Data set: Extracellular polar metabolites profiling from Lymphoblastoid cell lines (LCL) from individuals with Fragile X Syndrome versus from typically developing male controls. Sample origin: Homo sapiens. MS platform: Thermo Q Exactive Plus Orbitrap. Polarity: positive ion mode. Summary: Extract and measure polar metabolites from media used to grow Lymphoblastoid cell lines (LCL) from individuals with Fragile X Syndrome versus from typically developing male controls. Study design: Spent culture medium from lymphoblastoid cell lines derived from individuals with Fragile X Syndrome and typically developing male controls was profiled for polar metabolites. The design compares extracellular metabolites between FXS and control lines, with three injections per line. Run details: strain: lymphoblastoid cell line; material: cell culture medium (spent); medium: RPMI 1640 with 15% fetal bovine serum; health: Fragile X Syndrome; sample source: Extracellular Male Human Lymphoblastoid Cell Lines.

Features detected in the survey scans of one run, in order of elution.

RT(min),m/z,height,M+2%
2.75,152.082,1.7e5,-
2.75,249.134,6.7e4,-
2.75,227.175,5.8e4,-
2.75,184.108,3.7e4,-
2.77,332.331,2.9e5,-
2.77,238.045,6.6e4,-
2.77,113.103,3.9e4,-
2.77,133.076,3.6e4,-
2.77,85.040,3.6e4,-
2.77,130.154,3.4e4,-
2.77,101.116,3.2e4,-
2.77,520.374,2.9e4,-
2.80,164.093,8.2e4,-
2.80,146.060,4.8e4,-
2.80,154.053,3.1e4,-
2.82,138.091,7.4e4,-
2.82,107.967,7.2e4,-
2.82,124.041,5.8e4,-
2.82,173.165,5.3e4,-
2.82,182.085,5.2e4,-
2.82,111.044,4.7e4,-
2.82,219.058,4.2e4,-
2.82,237.134,3.7e4,-
2.82,186.124,3.7e4,-
2.82,213.123,3.3e4,-
2.82,196.108,3.0e4,-
2.85,108.056,3.8e4,-
2.85,183.186,2.9e4,-
2.87,210.076,2.5e4,-
2.89,982.273,3.6e4,-
2.89,130.065,3.2e4,-
2.89,205.108,3.0e4,-
2.89,71.069,2.9e4,-
2.89,115.954,2.8e4,-
2.89,391.284,2.8e4,-
2.92,143.081,3.9e5,-
2.92,175.087,7.6e4,-
2.92,120.056,5.5e4,-
2.92,71.050,4.2e4,-
2.92,664.456,3.7e4,-
2.92,234.185,3.6e4,-
2.92,140.070,3.0e4,-
2.92,174.149,2.7e4,-
2.92,141.051,2.6e4,-
2.94,131.118,2.6e5,-
2.94,265.075,9.3e4,-
2.94,168.123,4.9e4,-
2.94,161.082,3.8e4,-
2.94,113.082,3.5e4,-
2.94,302.123,3.1e4,-
2.94,209.103,3.0e4,-
2.97,551.631,3.6e4,-
2.97,144.113,3.2e4,-
2.99,185.184,2.8e4,-
2.99,232.118,2.3e4,-
3.02,88.079,4.2e4,-
3.02,166.032,3.9e4,-
3.02,225.123,3.3e4,-
3.02,93.041,2.8e4,-
3.02,214.180,2.8e4,-
3.04,221.017,8.6e4,-
3.04,355.011,6.8e4,-
3.04,161.071,5.5e4,-
3.04,116.053,5.3e4,-
3.04,74.099,4.2e4,-
3.04,298.041,3.7e4,-
3.04,149.071,2.8e4,-
3.06,206.139,2.4e5,-
3.06,211.108,1.3e5,-
3.06,296.044,9.2e4,-
3.06,118.069,7.6e4,-
3.06,464.031,4.7e4,-
3.06,357.006,4.1e4,-
3.06,177.102,3.8e4,-
3.06,187.060,3.5e4,-
3.09,124.041,4.4e4,-
3.11,224.029,5.1e4,-
3.11,188.107,3.2e4,-
3.14,181.108,1.2e5,-
3.14,223.015,5.6e4,-
3.14,305.091,3.6e4,-
3.16,213.123,4.4e4,-
3.16,150.091,3.8e4,-
3.16,510.168,3.4e4,-
3.16,150.027,2.7e4,-
3.19,105.034,1.5e5,-
3.19,174.055,1.0e5,-
3.19,123.049,7.2e4,-
3.19,124.041,4.5e4,-
3.19,134.063,3.8e4,-
3.19,188.110,3.8e4,-
3.19,201.123,3.6e4,-
3.21,226.107,1.8e5,-
3.21,105.045,1.3e5,-
3.21,454.109,1.0e5,-
3.21,203.081,6.4e4,-
3.21,156.102,4.8e4,-
3.21,154.123,3.0e4,-
3.23,399.027,1.6e5,-
3.23,315.328,3.8e4,-
